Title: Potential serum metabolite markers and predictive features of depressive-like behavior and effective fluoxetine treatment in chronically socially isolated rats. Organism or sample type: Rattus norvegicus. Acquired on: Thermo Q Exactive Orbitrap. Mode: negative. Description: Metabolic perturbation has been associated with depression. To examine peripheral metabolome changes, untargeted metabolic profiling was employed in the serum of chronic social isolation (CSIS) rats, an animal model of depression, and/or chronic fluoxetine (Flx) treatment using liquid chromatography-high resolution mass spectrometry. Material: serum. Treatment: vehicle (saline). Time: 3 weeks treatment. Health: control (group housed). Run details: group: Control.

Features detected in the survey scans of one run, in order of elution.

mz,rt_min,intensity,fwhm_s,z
216.8771,27.66,6.2e4,105,-
163.8739,27.66,2.6e4,128,-
186.8984,27.66,2.4e4,121,-
188.8954,27.66,9.7e3,51,-
143.8663,27.72,2.4e5,125,1
214.8806,27.72,2.1e5,115,-
258.8188,27.72,2.5e4,98,1
253.8269,27.72,2.3e4,112,-
168.8879,27.72,2.0e4,105,-
190.8594,27.72,1.9e4,128,-
223.8398,27.72,9.6e3,98,-
141.8692,27.77,3.7e5,51,-
89.0280,27.77,1.1e5,54,-
122.8955,27.77,8.4e4,111,-
185.8664,27.77,7.1e4,145,-
205.8402,27.77,1.5e4,122,-
162.8474,27.77,1.2e4,58,-
186.8649,27.77,1.1e4,153,-
89.0226,27.83,1.4e5,95,-
89.0357,27.83,1.8e4,27,-
207.8373,27.83,1.5e4,105,-
255.8223,28.05,3.9e5,108,-
257.8194,28.05,3.9e5,105,-
259.8160,28.05,1.3e5,105,-
219.8458,28.05,6.8e4,98,-
125.8744,28.05,5.0e4,139,-
221.8428,28.05,4.4e4,101,-
127.8715,28.05,3.2e4,146,-
222.8303,28.05,1.9e4,81,-
165.9069,28.05,1.8e4,223,-
261.8130,28.05,1.6e4,101,-
256.8221,28.11,2.7e4,108,-
241.8993,28.11,1.9e4,68,-
212.8853,28.11,1.5e4,81,-
132.8691,28.22,1.8e5,75,-
89.0474,28.22,2.5e4,61,-
94.9259,28.28,5.7e4,91,-
75.0090,28.34,1.8e5,24,-
118.9054,28.45,1.2e5,20,-
91.0293,28.45,8.0e4,44,-
138.0321,28.45,3.4e4,81,-
224.8275,28.45,1.6e4,98,-
89.0358,28.45,1.0e4,17,-
129.0570,28.51,1.3e5,85,-
103.0412,28.51,1.2e5,13,-
243.8993,28.51,3.4e4,126,-
215.8866,28.51,9.9e3,109,-
89.0026,28.62,2.4e4,37,-
87.0094,28.73,5.0e5,27,-
86.0002,28.73,2.5e5,64,-
75.0090,28.73,1.6e5,37,-
103.0411,28.73,1.1e5,20,-
66.0097,28.73,1.0e5,81,1
94.9258,28.73,7.4e4,27,-
218.8768,28.73,1.1e4,136,-
323.7354,28.73,1.0e4,88,-
178.8813,28.79,9.0e4,95,-
201.8028,28.79,8.2e4,92,-
193.8162,28.79,4.1e4,88,-
138.0320,28.79,3.6e4,125,-
180.8797,28.79,3.4e4,102,-
186.9153,28.79,1.8e4,109,-
213.8898,28.79,1.4e4,85,-
89.0343,28.84,1.1e4,48,-
89.0476,28.90,2.2e4,41,-
245.8947,28.90,1.4e4,129,-
216.8812,28.96,1.6e4,86,-
91.0043,29.13,5.7e5,31,-
87.0094,29.18,4.3e5,14,-
92.0352,29.18,4.0e5,31,-
75.0090,29.18,1.2e5,59,-
90.0284,29.24,3.3e5,123,-
103.0411,29.24,8.3e4,52,-
87.0094,29.35,3.9e5,17,-
86.0002,29.41,2.3e5,34,-
118.9054,29.41,1.7e5,38,-
94.9259,29.41,9.2e4,24,-
115.9221,29.47,5.3e4,51,-
89.0028,29.47,1.7e4,76,-
89.0480,29.53,1.4e4,63,-
66.0097,29.58,8.6e4,31,1
91.0043,29.64,5.0e5,25,-
102.9579,29.64,5.3e4,63,-
87.0093,29.76,3.5e5,18,-
115.9220,29.76,6.7e4,17,-
89.0353,29.82,1.1e4,14,-
87.0094,29.99,3.8e5,96,-
91.0043,30.11,3.7e5,50,-
92.0352,30.11,3.0e5,39,-
86.0002,30.17,2.6e5,29,-
66.0097,30.17,7.5e4,36,-
103.0412,30.17,5.6e4,43,-
144.9246,30.23,5.1e4,74,-
121.9454,30.29,1.0e5,161,-
134.8961,30.41,1.0e5,18,-
86.0002,30.59,2.6e5,18,1
92.9287,30.59,2.0e5,119,-
75.0090,30.59,9.4e4,43,-
150.8877,30.59,1.3e4,218,-
89.0023,30.59,1.2e4,28,-
137.0257,30.65,1.6e4,43,-
94.9259,30.70,1.4e5,121,-
86.0002,30.82,2.7e5,14,-
92.0352,30.82,2.6e5,32,-
118.9054,30.82,1.9e5,138,-
115.9221,30.82,1.1e5,43,-
83.0255,30.82,1.0e5,92,-
66.0097,30.82,9.6e4,35,-
96.0100,30.82,5.5e4,32,-
138.0320,30.82,4.0e4,14,-
91.0044,30.88,3.8e5,25,-
144.9246,30.88,5.8e4,46,-
103.0412,30.88,5.4e4,36,-
137.0257,31.06,1.4e4,14,-
96.0100,31.12,5.5e4,18,-
86.0002,31.18,2.6e5,21,-
115.9221,31.18,1.1e5,14,-
138.0320,31.18,3.6e4,39,-
144.9245,31.36,5.8e4,21,-
89.0028,31.48,1.3e4,92,-
87.0094,31.54,2.8e5,32,-
75.0090,31.54,1.0e5,57,-
92.0352,31.59,2.7e5,78,-
83.0255,31.59,1.0e5,43,-
66.0097,31.59,9.1e4,57,-
103.0411,31.66,4.9e4,82,-
160.8430,31.71,1.4e5,46,-
138.0321,31.71,3.8e4,35,-
137.0258,31.77,1.5e4,78,-
89.0159,31.77,9.5e3,25,-
144.9246,31.89,6.5e4,28,-
86.0001,31.95,2.8e5,39,-
75.0089,31.95,8.9e4,14,-
96.0099,31.95,5.9e4,68,-
75.0089,32.19,7.9e4,25,1
138.0321,32.25,3.6e4,21,-
96.0099,32.60,5.8e4,32,-
86.0002,32.66,2.7e5,39,-
83.0255,32.66,9.0e4,28,-
138.0321,32.66,3.2e4,25,-
